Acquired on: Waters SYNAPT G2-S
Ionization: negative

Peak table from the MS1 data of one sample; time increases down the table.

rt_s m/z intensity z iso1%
595 178.948 1.0e2 - -
595 228.980 1.0e2 - -
595 337.026 9.0e1 - -
596 195.911 2.3e2 - -
596 363.217 2.3e2 - -
596 441.250 1.9e2 - -
596 343.914 1.4e2 - -
597 172.884 2.1e2 - -
597 267.153 1.6e2 - -
597 353.216 1.6e2 - -
597 404.841 1.4e2 - -
597 146.923 9.1e1 - -
598 330.837 1.4e2 - -
598 171.105 1.3e2 - -
599 130.041 1.2e2 - -
600 336.856 1.3e2 - -
600 154.947 1.1e2 - -
601 383.024 1.4e2 - -
601 440.890 1.2e2 - -
601 246.885 1.2e2 - -
602 587.303 2.3e2 - -
602 397.228 1.7e2 - -
602 155.951 1.7e2 - -
602 166.924 1.3e2 - -
602 595.240 1.1e2 - -
602 391.250 7.7e1 - -
603 344.153 2.2e2 - -
603 447.259 1.8e2 - -
603 201.989 1.5e2 - -
604 289.882 9.7e1 - -
605 101.940 1.6e2 - -
606 425.255 2.1e2 - -
606 102.934 1.7e2 - -
606 310.928 1.5e2 - -
606 184.950 1.2e2 - -
606 182.949 1.2e2 - -
606 862.588 8.2e1 - -
608 295.608 2.6e2 - -
608 411.977 2.3e2 - -
608 136.891 1.8e2 - -
608 162.954 1.0e2 - -
609 573.325 2.2e2 - -
609 232.891 1.2e2 - -
610 594.235 2.4e2 - -
610 161.907 8.6e1 - -
611 174.863 1.8e2 - -
611 381.231 1.6e2 - -
611 361.164 1.6e2 - -
611 146.938 1.1e2 - -
611 248.903 9.1e1 - -
611 865.496 8.2e1 - -
612 393.172 2.1e2 - -
613 197.155 2.2e2 - -
613 245.565 1.5e2 - -
613 248.959 1.1e2 - -
614 353.214 1.6e2 - -
614 616.215 1.4e2 - -
614 483.296 1.4e2 - -
614 212.984 1.3e2 - -
614 254.916 1.1e2 - -
614 184.879 1.1e2 - -
614 278.914 9.8e1 - -
614 176.015 7.6e1 - -
615 176.019 8.4e1 - -
616 267.142 2.3e2 - -
616 118.966 1.7e2 - -
616 208.959 1.7e2 - -
616 242.173 1.4e2 - -
616 395.102 1.0e2 - -
617 186.929 1.8e2 - -
617 217.854 1.1e2 - -
618 307.193 2.2e2 - -
618 122.033 1.5e2 - -
618 154.946 1.4e2 - -
618 156.890 1.4e2 - -
618 439.271 1.4e2 - -
620 363.219 2.2e2 - -
620 151.923 1.4e2 - -
620 321.170 1.4e2 - -
620 327.179 1.3e2 - -
621 330.835 1.1e2 - -
622 120.057 1.8e2 - -
623 285.207 1.7e2 - -
623 378.917 1.3e2 - -
623 322.212 1.2e2 - -
624 223.170 2.1e2 - -
624 218.984 1.6e2 - -
624 485.277 1.5e2 - -
625 351.217 2.3e2 - -
625 361.163 1.5e2 - -
625 320.886 1.2e2 - -
625 417.224 1.1e2 - -
626 177.902 2.4e2 - -
626 299.151 1.7e2 - -
626 327.216 1.6e2 - -
626 301.157 1.1e2 - -
626 176.018 9.8e1 - -
626 155.951 6.9e1 - -
626 310.176 6.8e1 - -
627 594.233 2.5e2 - -
